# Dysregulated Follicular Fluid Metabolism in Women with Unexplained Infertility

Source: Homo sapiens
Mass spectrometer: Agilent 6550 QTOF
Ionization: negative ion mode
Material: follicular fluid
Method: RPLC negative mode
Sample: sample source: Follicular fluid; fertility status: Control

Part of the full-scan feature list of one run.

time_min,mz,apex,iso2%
1.23,145.0585,4.1e3,-
1.23,410.9635,3.8e3,-
1.23,470.9181,3.5e3,-
1.23,355.0005,3.5e3,-
1.23,128.0323,3.3e3,-
1.23,412.9589,3.3e3,-
1.29,237.0880,8.8e4,5
1.43,312.8782,4.6e3,-
1.43,314.8761,4.2e3,-
1.45,179.0534,4.3e3,-
1.48,245.0893,6.1e3,-
1.63,154.8951,3.8e3,-
1.97,219.8422,7.9e3,-
2.06,242.0763,1.2e4,-
2.06,255.8184,5.4e3,104
2.08,292.0682,3.5e3,-
3.20,142.0634,1.3e4,-
3.24,186.0528,3.3e3,-
4.69,397.1740,1.3e4,35
4.84,221.8401,5.8e3,-
5.10,395.1583,1.1e4,-
5.10,132.8823,3.2e3,-
5.14,397.1621,5.1e3,-
5.17,383.1489,8.3e3,12
5.29,427.1646,6.0e3,-
5.31,153.8660,4.9e3,-
5.51,374.2173,2.6e4,32
5.51,421.1373,5.3e3,40
5.74,381.1338,4.7e3,-
5.76,293.1721,6.6e3,-
5.93,420.2458,8.2e3,5
5.93,785.4670,3.8e3,-
5.95,410.2182,1.8e5,30
5.95,374.2404,3.3e4,-
5.95,489.2381,5.2e3,-
6.00,134.8915,7.8e3,-
6.08,742.4046,9.2e3,-
6.09,367.1554,2.6e5,-
6.09,425.1117,1.0e4,-
6.18,487.3007,1.8e4,35
